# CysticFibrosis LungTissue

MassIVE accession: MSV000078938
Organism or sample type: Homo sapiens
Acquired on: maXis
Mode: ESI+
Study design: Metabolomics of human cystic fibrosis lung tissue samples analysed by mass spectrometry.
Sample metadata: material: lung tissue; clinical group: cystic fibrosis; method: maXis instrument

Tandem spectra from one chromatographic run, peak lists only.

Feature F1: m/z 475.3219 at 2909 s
{"mass": [377.1924, 473.2440, 473.3582, 475.3242], "rel": [3, 4, 4, 100]}

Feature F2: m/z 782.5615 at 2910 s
{"mass": [146.9843, 184.0740, 573.4667, 596.5193, 734.5613, 756.5455, 757.5472, 778.5210, 779.5551, 782.5599], "rel": [20, 100, 6, 5, 6, 12, 6, 6, 7, 17]}

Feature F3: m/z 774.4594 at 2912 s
{"mass": [164.0071, 184.0747, 185.0729, 387.2826, 729.4805, 731.5062, 756.5499, 770.5797, 772.5363, 774.4625], "rel": [27, 100, 9, 11, 9, 14, 11, 11, 25, 65]}

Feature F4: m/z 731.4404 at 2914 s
{"mass": [184.0742, 185.0773, 728.5303, 731.4476], "rel": [100, 6, 3, 5]}

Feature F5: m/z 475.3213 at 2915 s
{"mass": [270.9930, 457.3055, 473.3477, 473.7602, 475.3229], "rel": [7, 5, 64, 5, 100]}

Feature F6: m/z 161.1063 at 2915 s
{"mass": [105.0616, 106.0676, 134.1012, 135.1024, 144.8829, 146.0864, 147.0981, 148.1148, 149.1223, 161.1082], "rel": [21, 15, 73, 29, 19, 89, 33, 37, 61, 100]}

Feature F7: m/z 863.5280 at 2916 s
{"mass": [208.0009, 773.5148, 795.4811, 824.5606, 860.5569, 863.5345], "rel": [2, 2, 3, 2, 2, 100]}

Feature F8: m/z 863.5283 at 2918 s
{"mass": [184.0681, 566.7354, 653.5352, 686.6718, 794.6489, 796.6461, 859.6077, 860.5914, 861.0641, 863.5291], "rel": [3, 2, 4, 2, 2, 2, 2, 3, 2, 100]}

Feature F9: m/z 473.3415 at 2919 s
{"mass": [105.0004, 172.1207, 471.1027, 473.3409], "rel": [6, 4, 5, 100]}

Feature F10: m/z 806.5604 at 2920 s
{"mass": [146.9810, 184.0725, 185.0778, 603.5435, 625.5078, 749.5132, 803.5208, 803.9427, 804.5577, 806.5591], "rel": [21, 100, 11, 14, 24, 16, 9, 10, 11, 18]}

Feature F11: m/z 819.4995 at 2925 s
{"mass": [146.9787, 184.0723, 494.5617, 641.7328, 756.5475, 808.5642, 809.5977, 815.6934, 816.5597, 819.5092], "rel": [5, 11, 4, 3, 4, 3, 3, 3, 4, 100]}

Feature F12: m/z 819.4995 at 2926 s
{"mass": [146.9793, 184.0698, 494.5614, 551.5038, 573.4747, 697.4783, 756.5446, 808.5688, 816.5645, 819.5066], "rel": [6, 12, 4, 3, 5, 3, 4, 3, 3, 100]}

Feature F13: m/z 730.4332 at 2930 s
{"mass": [146.9758, 184.0744, 185.0764, 337.2712, 344.8975, 589.6061, 590.5605, 728.5093, 730.4394], "rel": [4, 100, 4, 4, 4, 4, 3, 7, 36]}

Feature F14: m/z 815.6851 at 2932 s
{"mass": [150.1280, 184.0740, 185.0757, 756.5323, 810.5983, 811.6046, 812.5491, 812.6281, 813.5511, 813.6781], "rel": [27, 100, 17, 8, 8, 29, 9, 8, 9, 16]}

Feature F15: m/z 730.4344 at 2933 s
{"mass": [184.0739, 185.0761, 730.4344], "rel": [100, 3, 16]}

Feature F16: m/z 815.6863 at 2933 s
{"mass": [146.9828, 150.1228, 184.0728, 185.0767, 675.5588, 757.5571, 811.6088, 812.5640, 812.6211, 813.6724], "rel": [17, 27, 100, 12, 9, 9, 9, 11, 23, 31]}

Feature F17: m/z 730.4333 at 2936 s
{"mass": [124.9998, 184.0740, 185.0763, 339.2838, 545.4572, 670.4592, 685.4382, 727.4186, 728.5255, 730.4398], "rel": [4, 100, 5, 4, 4, 4, 4, 4, 6, 17]}

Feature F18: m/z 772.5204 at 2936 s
{"mass": [184.0724, 335.2701, 463.2260, 483.3488, 633.6156, 734.5827, 756.5612, 769.6035, 769.6495, 770.6180], "rel": [100, 19, 25, 19, 19, 27, 48, 47, 32, 43]}

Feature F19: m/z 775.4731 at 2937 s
{"mass": [146.9839, 159.1138, 164.0061, 184.0740, 185.0768, 279.2717, 595.4702, 633.5190, 757.5444, 775.4811], "rel": [7, 2, 3, 17, 4, 2, 3, 3, 3, 100]}

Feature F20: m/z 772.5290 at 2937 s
{"mass": [164.0071, 167.9758, 184.0720, 443.2756, 631.4976, 756.5488, 757.5714, 768.5859, 769.6260, 770.6196], "rel": [32, 33, 100, 43, 38, 34, 42, 32, 54, 84]}

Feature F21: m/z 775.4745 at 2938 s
{"mass": [121.0995, 146.9812, 184.0732, 279.2697, 387.2849, 441.2295, 595.4661, 772.5252, 773.5293, 775.4826], "rel": [2, 5, 17, 2, 3, 2, 2, 4, 2, 100]}

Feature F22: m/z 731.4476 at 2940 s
{"mass": [184.0759, 185.0778, 339.2867, 728.5266, 731.4502], "rel": [100, 6, 5, 4, 41]}

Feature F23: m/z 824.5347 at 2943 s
{"mass": [146.9808, 164.1456, 184.0728, 573.4774, 574.4816, 697.4679, 698.4700, 756.5500, 757.5517, 824.5365], "rel": [26, 20, 44, 37, 24, 22, 20, 39, 20, 100]}

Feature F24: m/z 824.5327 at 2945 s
{"mass": [146.9771, 184.0764, 551.5118, 573.4860, 697.4692, 756.5455, 822.5229, 822.5689, 822.6584, 824.5434], "rel": [16, 17, 14, 16, 20, 28, 15, 13, 16, 100]}

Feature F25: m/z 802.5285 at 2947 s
{"mass": [146.9832, 164.0107, 184.0744, 619.4720, 620.4737, 621.4890, 625.5179, 731.4642, 732.4669, 802.5374], "rel": [53, 12, 100, 30, 17, 13, 15, 19, 13, 19]}

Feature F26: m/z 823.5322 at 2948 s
{"mass": [146.9848, 148.9822, 184.0757, 573.4792, 574.4989, 697.4837, 756.5594, 757.5552, 821.5833, 823.5441], "rel": [5, 5, 15, 5, 5, 7, 9, 5, 8, 100]}

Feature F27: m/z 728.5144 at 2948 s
{"mass": [184.0757, 339.2893, 361.3013, 545.4557, 612.8095, 685.4310, 686.4373, 724.5031, 726.5305, 728.5181], "rel": [100, 26, 21, 24, 22, 37, 46, 24, 33, 97]}

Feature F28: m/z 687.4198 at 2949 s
{"mass": [459.2494, 532.3606, 549.4754, 589.3769, 591.6798, 685.3104, 685.4403, 687.4267], "rel": [4, 3, 2, 2, 3, 3, 25, 100]}

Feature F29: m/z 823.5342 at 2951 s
{"mass": [146.9810, 184.0753, 551.5118, 573.4779, 697.4661, 756.5649, 757.5385, 787.9971, 820.6439, 823.5349], "rel": [21, 12, 6, 4, 7, 9, 5, 4, 5, 100]}

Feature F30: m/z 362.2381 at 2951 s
{"mass": [226.9573, 282.8758, 300.8728, 360.2486, 362.2397], "rel": [10, 11, 11, 5, 100]}

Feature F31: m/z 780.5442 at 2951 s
{"mass": [146.9810, 184.0733, 573.4853, 595.4624, 598.5493, 599.4977, 756.5365, 757.5471, 777.5527, 778.5449], "rel": [15, 100, 13, 17, 11, 11, 17, 9, 16, 19]}

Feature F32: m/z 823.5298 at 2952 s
{"mass": [146.9817, 184.0728, 573.4874, 697.4733, 698.4744, 756.5458, 757.5383, 808.5825, 820.5959, 823.5396], "rel": [35, 23, 16, 12, 6, 19, 9, 9, 6, 100]}

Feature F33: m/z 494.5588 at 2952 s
{"mass": [155.0267, 242.2830, 243.3017, 247.9882, 270.3190, 436.1850, 455.1156, 480.7862], "rel": [100, 72, 91, 95, 67, 94, 62, 91]}

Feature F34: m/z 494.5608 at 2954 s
{"mass": [121.0177, 172.1163, 242.2809, 270.3165, 342.8476, 382.8471, 384.8226, 491.3041], "rel": [85, 82, 100, 64, 85, 74, 53, 67]}

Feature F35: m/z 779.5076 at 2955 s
{"mass": [146.9821, 184.0737, 392.3035, 577.5146, 599.4968, 748.9681, 757.5391, 776.4865, 777.5654, 779.5143], "rel": [35, 57, 9, 10, 9, 9, 11, 10, 15, 100]}

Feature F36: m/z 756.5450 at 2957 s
{"mass": [146.9835, 184.0750, 551.5043, 573.4843, 574.4797, 687.4258, 688.4377, 697.4687, 754.5390, 756.5546], "rel": [39, 56, 13, 13, 7, 9, 7, 10, 7, 100]}

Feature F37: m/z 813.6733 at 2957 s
{"mass": [146.9818, 150.1254, 184.0743, 185.0771, 524.3759, 756.5330, 809.9915, 810.6035, 811.6148, 813.6635], "rel": [15, 18, 100, 10, 10, 9, 7, 36, 31, 9]}

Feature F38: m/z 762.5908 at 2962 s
{"mass": [120.9621, 146.9837, 184.0741, 625.4955, 730.9331, 758.5564, 759.4841, 759.9948, 760.5895, 762.5816], "rel": [8, 11, 100, 10, 8, 11, 15, 8, 32, 12]}

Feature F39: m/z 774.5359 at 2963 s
{"mass": [120.9664, 146.9843, 184.0721, 279.2678, 387.3133, 595.4649, 756.5360, 770.6063, 772.5164, 774.5358], "rel": [17, 23, 100, 17, 18, 21, 21, 16, 59, 31]}

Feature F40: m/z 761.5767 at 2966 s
{"mass": [146.9797, 184.0740, 185.0775, 574.5106, 728.4892, 734.6058, 756.5592, 757.5468, 758.5591, 759.5103], "rel": [15, 100, 12, 6, 7, 6, 6, 21, 11, 7]}

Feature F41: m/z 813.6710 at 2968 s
{"mass": [98.9838, 146.9821, 150.1280, 151.1333, 184.0742, 185.0756, 626.5280, 810.5895, 811.6230, 813.6798], "rel": [7, 16, 23, 9, 100, 10, 10, 36, 28, 19]}

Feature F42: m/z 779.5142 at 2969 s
{"mass": [146.9841, 184.0728, 510.3017, 573.4762, 595.4579, 599.4939, 757.5436, 775.5322, 776.5221, 777.5672], "rel": [36, 100, 11, 12, 12, 11, 16, 11, 16, 18]}

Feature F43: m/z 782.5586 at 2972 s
{"mass": [125.0045, 146.9840, 184.0746, 599.5019, 728.5247, 756.5599, 757.5400, 779.5497, 780.5478, 782.5647], "rel": [7, 19, 100, 9, 7, 9, 7, 7, 20, 29]}

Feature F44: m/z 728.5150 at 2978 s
{"mass": [146.9816, 184.0697, 212.2084, 340.3069, 523.4703, 545.4493, 546.4595, 685.4334, 726.4940, 728.5209], "rel": [42, 20, 10, 9, 24, 12, 12, 24, 9, 100]}

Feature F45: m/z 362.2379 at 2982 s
{"mass": [110.0448, 158.9601, 222.9582, 226.9465, 300.8882, 362.2407], "rel": [7, 5, 7, 7, 7, 100]}

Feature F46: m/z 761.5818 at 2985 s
{"mass": [184.0731, 185.0739, 186.0746, 251.8321, 544.4181, 691.4537, 729.5334, 757.5645, 758.5667, 761.5793], "rel": [100, 10, 9, 8, 8, 13, 9, 12, 13, 21]}

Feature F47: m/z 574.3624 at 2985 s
{"mass": [186.1254, 319.1261, 320.1404, 345.1484, 363.1542, 364.1613, 515.3540, 516.3583, 517.3781, 574.3652], "rel": [19, 11, 18, 22, 31, 12, 41, 18, 12, 100]}

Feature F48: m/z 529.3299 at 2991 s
{"mass": [116.0572, 172.1185, 301.1268, 319.1335, 320.1379, 321.1375, 341.3038, 471.3322, 472.3432, 529.3353], "rel": [9, 8, 8, 40, 6, 7, 6, 14, 5, 100]}

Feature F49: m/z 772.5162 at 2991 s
{"mass": [124.9955, 164.0090, 184.0737, 184.1049, 279.2636, 729.4845, 769.5682, 769.6257, 770.6326, 772.5262], "rel": [16, 51, 100, 16, 18, 17, 32, 29, 26, 75]}

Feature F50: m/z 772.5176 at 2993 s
{"mass": [120.9669, 146.9815, 164.0089, 184.0750, 185.0738, 279.2702, 631.4977, 769.6356, 770.6388, 772.5226], "rel": [20, 15, 44, 100, 13, 13, 14, 28, 27, 30]}

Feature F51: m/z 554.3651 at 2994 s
{"mass": [270.2733, 298.3096, 311.2972, 498.2861, 551.3609, 551.6350, 552.3735, 552.5509, 552.6389, 554.3733], "rel": [12, 7, 17, 7, 8, 18, 11, 7, 9, 100]}

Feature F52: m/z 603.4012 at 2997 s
{"mass": [547.3825, 600.3922, 601.4873], "rel": [79, 48, 100]}

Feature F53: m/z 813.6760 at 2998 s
{"mass": [146.9819, 150.1271, 184.0725, 185.0795, 809.5920, 810.5957, 811.4825, 811.5205, 811.5978, 813.6743], "rel": [22, 85, 100, 15, 21, 25, 12, 10, 33, 23]}

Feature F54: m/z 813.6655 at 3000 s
{"mass": [146.9865, 150.1292, 184.0736, 185.0736, 809.5815, 809.9894, 810.5070, 810.5922, 811.6184, 813.6759], "rel": [23, 40, 100, 8, 20, 12, 7, 22, 21, 15]}

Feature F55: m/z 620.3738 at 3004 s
{"mass": [311.2900, 312.2961, 340.3591, 585.8740, 617.4172, 617.4521, 618.3886, 618.4759, 620.3791], "rel": [48, 17, 100, 9, 10, 11, 10, 9, 13]}

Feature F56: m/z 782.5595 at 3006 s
{"mass": [125.0006, 146.9834, 184.0742, 185.0797, 577.5241, 578.5327, 599.4977, 723.4937, 780.5464, 782.5674], "rel": [3, 18, 100, 5, 6, 4, 7, 4, 5, 8]}

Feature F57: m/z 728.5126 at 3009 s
{"mass": [146.9803, 211.2101, 523.4705, 545.4465, 669.4471, 685.4346, 686.4400, 693.4423, 725.5287, 728.5174], "rel": [50, 11, 22, 20, 12, 37, 16, 12, 12, 100]}

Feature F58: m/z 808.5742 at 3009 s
{"mass": [125.0035, 146.9817, 150.1278, 183.7972, 184.0737, 185.0833, 207.9988, 625.5107, 805.5408, 808.5798], "rel": [9, 52, 31, 10, 100, 8, 10, 19, 8, 60]}

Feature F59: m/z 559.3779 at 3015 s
{"mass": [150.1284, 313.2804, 331.1798, 362.8641, 525.3510, 525.8513, 556.3500, 556.5607, 557.3605, 559.3830], "rel": [2, 2, 3, 3, 2, 2, 3, 5, 4, 100]}

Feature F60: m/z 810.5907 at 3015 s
{"mass": [146.9823, 150.1287, 151.1315, 184.0749, 603.5377, 625.5212, 626.5345, 627.5195, 808.5910, 810.5948], "rel": [41, 58, 13, 100, 28, 27, 17, 16, 76, 76]}

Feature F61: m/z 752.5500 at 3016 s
{"mass": [146.9823, 184.0753, 361.2672, 389.3057, 551.5029, 573.4794, 697.4907, 709.3795, 750.5419, 752.5602], "rel": [100, 53, 37, 37, 74, 78, 28, 49, 34, 43]}

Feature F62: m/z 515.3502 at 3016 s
{"mass": [120.0836, 122.1513, 150.1311, 172.1204, 287.1332], "rel": [80, 100, 52, 55, 68]}

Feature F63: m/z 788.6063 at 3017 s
{"mass": [125.0040, 146.9869, 184.0740, 185.0789, 186.0827, 607.5096, 731.5250, 785.5756, 786.6016, 788.6056], "rel": [10, 6, 100, 17, 4, 4, 4, 4, 35, 26]}

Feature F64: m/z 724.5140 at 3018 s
{"mass": [146.9827, 165.0004, 184.0768, 523.4659, 545.4482, 669.4384, 685.4382, 686.4351, 721.5009, 724.5181], "rel": [83, 17, 17, 26, 20, 15, 100, 34, 14, 21]}

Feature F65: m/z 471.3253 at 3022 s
{"mass": [244.2593, 469.3852, 471.3312], "rel": [7, 10, 100]}

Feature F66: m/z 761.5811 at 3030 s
{"mass": [146.9776, 184.0731, 185.0749, 434.9354, 603.5355, 757.5427, 758.5624, 759.5930, 759.6477, 761.5841], "rel": [9, 100, 12, 7, 7, 16, 15, 8, 7, 26]}

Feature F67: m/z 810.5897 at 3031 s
{"mass": [146.9803, 150.1268, 151.1268, 184.0736, 185.0804, 263.2339, 625.5230, 627.5131, 808.5699, 810.5925], "rel": [13, 79, 15, 100, 8, 7, 13, 9, 21, 46]}

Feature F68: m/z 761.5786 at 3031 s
{"mass": [184.0724, 185.0759, 185.9785, 552.5014, 625.5573, 728.5177, 757.5384, 758.5613, 759.5819, 761.5883], "rel": [100, 12, 7, 5, 8, 5, 9, 14, 14, 25]}

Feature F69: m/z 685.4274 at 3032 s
{"mass": [215.1465, 318.2074, 319.2264, 597.2429, 649.9153, 650.4464, 669.4127, 683.4135, 683.4553, 685.4333], "rel": [3, 4, 2, 3, 3, 3, 3, 4, 4, 100]}

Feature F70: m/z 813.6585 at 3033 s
{"mass": [150.1278, 151.1301, 157.1251, 184.0719, 185.0710, 809.4840, 809.6000, 810.5014, 810.6000, 811.6055], "rel": [100, 11, 7, 63, 13, 10, 13, 7, 34, 20]}

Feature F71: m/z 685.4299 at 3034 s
{"mass": [319.2195, 383.2719, 390.8427, 617.3611, 650.4304, 655.3730, 666.3726, 681.4468, 683.4182, 685.4350], "rel": [2, 5, 3, 4, 5, 3, 4, 2, 3, 100]}

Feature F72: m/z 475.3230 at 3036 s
{"mass": [434.2232, 473.3275, 473.3947, 475.3253], "rel": [7, 10, 6, 100]}

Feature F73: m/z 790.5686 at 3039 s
{"mass": [146.9823, 184.0738, 786.5999, 787.4771, 787.6014, 787.9597, 788.5025, 788.6244, 788.9894, 790.5761], "rel": [23, 100, 16, 20, 19, 12, 17, 28, 16, 25]}

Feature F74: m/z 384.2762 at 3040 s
{"mass": [382.2542, 384.2779], "rel": [15, 100]}

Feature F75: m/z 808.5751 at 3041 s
{"mass": [146.9836, 150.1277, 184.0727, 349.2157, 603.5355, 622.4758, 625.5302, 626.5296, 804.5377, 808.5870], "rel": [33, 100, 84, 17, 13, 15, 23, 17, 20, 42]}

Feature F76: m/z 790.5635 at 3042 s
{"mass": [146.9827, 184.0742, 185.0741, 731.5015, 753.3407, 786.6008, 787.6102, 788.6162, 789.0164, 790.5672], "rel": [12, 100, 15, 13, 13, 12, 20, 19, 13, 27]}

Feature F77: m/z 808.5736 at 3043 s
{"mass": [146.9817, 150.1280, 184.0747, 349.2112, 603.5410, 604.5522, 625.5220, 627.5195, 804.5485, 808.5842], "rel": [45, 100, 76, 16, 20, 16, 17, 15, 15, 61]}

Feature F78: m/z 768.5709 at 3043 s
{"mass": [146.9827, 164.0091, 184.0725, 603.5131, 628.5416, 765.4598, 765.5387, 765.9535, 766.5372, 768.5811], "rel": [9, 18, 100, 9, 10, 24, 9, 18, 24, 32]}

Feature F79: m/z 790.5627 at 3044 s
{"mass": [184.0747, 607.5523, 731.5027, 786.5977, 787.4730, 787.6092, 788.5138, 788.5508, 788.6169, 790.5727], "rel": [100, 15, 17, 28, 20, 34, 21, 17, 26, 46]}

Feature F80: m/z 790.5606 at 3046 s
{"mass": [146.9820, 184.0746, 185.9888, 731.5024, 786.6071, 787.5991, 787.9623, 788.5213, 788.6184, 789.0005], "rel": [20, 100, 11, 12, 36, 36, 13, 24, 32, 19]}

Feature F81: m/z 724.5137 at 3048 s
{"mass": [146.9827, 545.4620, 685.4343, 686.4381, 687.4414, 721.4490, 721.9377, 722.4515, 724.5062, 724.5204], "rel": [14, 11, 100, 38, 14, 13, 11, 21, 9, 11]}

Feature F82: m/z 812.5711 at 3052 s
{"mass": [146.9825, 150.1284, 151.1298, 184.0736, 808.5908, 809.5684, 809.6086, 810.5219, 810.5936, 811.0355], "rel": [10, 100, 10, 56, 7, 14, 13, 8, 25, 7]}

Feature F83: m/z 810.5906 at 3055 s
{"mass": [135.1084, 146.9829, 150.1286, 151.1302, 184.0744, 625.5161, 627.5228, 782.5601, 808.5792, 810.5929], "rel": [6, 10, 100, 8, 35, 7, 8, 6, 25, 15]}

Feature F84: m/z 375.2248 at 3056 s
{"mass": [267.9755, 372.2925, 375.2212], "rel": [30, 19, 100]}

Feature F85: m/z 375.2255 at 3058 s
{"mass": [373.2364, 373.2986, 375.2283], "rel": [18, 7, 100]}

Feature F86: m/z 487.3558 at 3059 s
{"mass": [133.0754, 218.1181, 376.2154, 485.4006], "rel": [83, 70, 57, 100]}

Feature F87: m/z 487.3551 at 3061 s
{"mass": [267.0848, 349.2007, 485.2723, 485.3734, 487.3624], "rel": [6, 7, 5, 12, 100]}

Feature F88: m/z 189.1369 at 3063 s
{"mass": [106.9047, 108.9047, 134.1030, 145.0991, 146.0899, 147.9316, 149.1175, 149.9328, 167.9492, 189.1395], "rel": [100, 83, 10, 7, 7, 35, 10, 49, 8, 21]}

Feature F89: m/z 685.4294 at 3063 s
{"mass": [147.0911, 151.1308, 195.0952, 302.7161, 591.1302, 683.2109, 683.9251, 685.4362], "rel": [1, 1, 1, 1, 1, 1, 1, 100]}

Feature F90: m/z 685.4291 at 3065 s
{"mass": [319.2155, 332.7412, 512.3085, 637.1675, 676.0875, 679.6765, 682.1583, 683.2512, 683.4487, 685.4364], "rel": [1, 1, 1, 1, 1, 1, 1, 1, 2, 100]}

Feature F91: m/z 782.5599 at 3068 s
{"mass": [122.0954, 123.0907, 146.9823, 184.0746, 185.0770, 577.5173, 599.4986, 600.5079, 723.4868, 782.5656], "rel": [11, 4, 22, 100, 11, 5, 7, 4, 4, 33]}

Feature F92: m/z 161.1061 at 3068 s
{"mass": [90.0370, 118.0622, 121.0914, 134.0966, 135.1072, 145.0779, 146.0849, 148.1102, 149.1178, 161.1080], "rel": [17, 29, 17, 56, 39, 18, 99, 21, 100, 68]}

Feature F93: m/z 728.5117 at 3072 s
{"mass": [146.9807, 184.0694, 523.4706, 669.4589, 685.4375, 686.4396, 686.5483, 687.4389, 688.4315, 728.5181], "rel": [19, 12, 9, 5, 100, 58, 6, 18, 7, 25]}

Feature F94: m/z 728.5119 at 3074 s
{"mass": [146.9782, 184.0725, 523.4737, 524.4694, 685.4408, 686.4442, 687.4366, 725.5217, 726.5000, 728.5192], "rel": [13, 11, 12, 9, 100, 73, 17, 7, 7, 31]}

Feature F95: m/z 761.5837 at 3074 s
{"mass": [124.9977, 164.0036, 184.0762, 185.0792, 237.1461, 327.2279, 721.9424, 757.5458, 759.4963, 761.5864], "rel": [5, 6, 100, 8, 5, 5, 5, 15, 5, 14]}

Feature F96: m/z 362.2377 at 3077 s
{"mass": [90.9808, 158.9615, 226.9521, 362.2400], "rel": [8, 14, 16, 100]}

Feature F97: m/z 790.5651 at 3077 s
{"mass": [130.1571, 146.9830, 184.0750, 310.2117, 753.3547, 786.5846, 787.5746, 788.5090, 788.6172, 790.5757], "rel": [11, 20, 100, 11, 18, 16, 15, 18, 17, 35]}

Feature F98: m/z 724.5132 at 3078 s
{"mass": [146.9788, 685.4348, 686.4335, 687.4186, 687.4431, 721.4416, 721.9255, 722.4507, 722.4860, 722.9779], "rel": [10, 100, 26, 11, 8, 7, 8, 8, 8, 5]}

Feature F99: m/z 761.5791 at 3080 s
{"mass": [135.1197, 146.9810, 184.0733, 185.0764, 372.8736, 648.4200, 729.5103, 758.5502, 759.7244, 761.5895], "rel": [6, 9, 100, 9, 6, 6, 6, 10, 7, 29]}

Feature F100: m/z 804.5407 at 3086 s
{"mass": [146.9816, 184.0733, 413.2674, 414.2713, 599.5027, 621.4857, 622.4803, 625.5165, 745.4702, 749.5173], "rel": [100, 35, 23, 16, 19, 72, 23, 28, 29, 18]}
